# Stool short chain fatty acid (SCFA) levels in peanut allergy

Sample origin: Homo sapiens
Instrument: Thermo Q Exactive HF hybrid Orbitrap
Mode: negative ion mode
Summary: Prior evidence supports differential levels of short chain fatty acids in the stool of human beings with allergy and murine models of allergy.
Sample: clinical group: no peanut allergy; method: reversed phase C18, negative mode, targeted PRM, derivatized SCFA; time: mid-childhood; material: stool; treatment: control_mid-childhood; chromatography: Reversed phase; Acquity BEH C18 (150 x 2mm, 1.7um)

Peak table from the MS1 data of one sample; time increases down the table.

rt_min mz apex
8.44 344.1478 2.6e4
8.44 180.0884 2.6e4
8.44 249.0741 2.4e4
8.44 185.0676 2.3e4
8.44 255.1101 3.9e4
8.44 174.0247 3.0e4
8.44 240.0739 2.9e4
8.44 279.0849 2.8e4
8.44 281.1267 2.8e4
8.44 230.0784 2.7e4
8.44 221.0871 2.5e4
8.45 154.0402 4.0e4
8.45 345.1319 2.8e4
8.45 279.1212 2.7e4
8.45 367.1276 2.4e4
8.46 174.0495 3.2e4
8.46 325.1846 2.7e4
8.46 251.0899 2.6e4
8.47 308.9981 3.0e4
8.47 316.9480 2.8e4
8.48 199.0985 3.0e4
8.48 202.0818 2.6e4
8.48 281.0795 2.9e4
8.48 280.1318 2.5e4
8.49 236.9294 3.5e4
8.49 197.8074 3.2e4
8.49 260.9164 2.9e4
8.49 302.1372 2.7e4
8.49 175.0506 2.5e4
8.50 341.1482 2.7e4
8.50 214.8327 2.5e4
8.50 178.0503 2.0e4
8.50 163.0982 3.2e4
8.50 301.1420 2.8e4
8.50 266.1049 2.8e4
8.50 348.1329 2.7e4
8.51 180.8990 2.7e4
8.53 170.0352 3.9e4
8.53 212.9826 3.5e4
8.53 202.0812 3.0e4
8.53 363.1328 3.0e4
8.53 171.0402 2.8e4
8.53 291.0850 2.7e4
8.53 259.1314 2.7e4
8.54 300.1104 3.5e4
8.54 320.1267 3.5e4
8.54 251.0687 3.4e4
8.54 266.1050 3.2e4
8.54 160.0871 2.6e4
8.55 251.0900 3.8e4
8.55 209.0577 3.6e4
8.55 279.1213 3.5e4
8.55 182.0928 3.0e4
8.55 281.0895 2.9e4
8.55 185.0670 2.8e4
8.55 322.1424 2.8e4
8.55 263.1150 2.4e4
8.55 205.0919 2.9e4
8.56 199.0831 3.2e4
8.56 240.0739 3.0e4
8.56 215.0338 2.6e4
8.56 187.0065 2.2e4
8.58 187.0386 2.6e4
8.58 191.0191 2.3e4
8.59 417.1169 3.4e4
8.59 163.0252 3.8e4
8.59 202.0832 3.2e4
8.59 308.1004 3.0e4
8.60 290.1010 3.8e4
8.60 282.0998 3.8e4
8.60 362.1487 3.3e4
8.60 177.0663 3.1e4
8.60 349.1171 3.0e4
8.60 199.0828 4.6e4
8.61 367.1276 3.8e4
8.61 273.0744 3.7e4
8.61 334.1271 3.5e4
8.61 326.1012 3.5e4
8.61 218.0569 3.4e4
8.61 344.1115 3.3e4
8.61 200.0825 3.0e4
8.61 229.0922 2.7e4
8.61 263.0787 4.3e4
8.61 350.1484 3.8e4
8.61 233.1155 3.8e4
8.61 231.0632 3.6e4
8.61 188.0673 3.5e4
8.61 151.0252 3.0e4
8.61 265.1209 2.8e4
8.62 277.0946 4.5e4
8.62 209.0578 4.2e4
8.62 216.0776 4.1e4
8.62 251.0687 3.8e4
8.62 352.1278 3.8e4
8.62 263.1151 3.7e4
8.62 343.1274 3.7e4
8.62 360.1429 3.6e4
8.62 366.1435 3.6e4
8.62 363.1328 3.6e4
8.62 221.0870 3.5e4
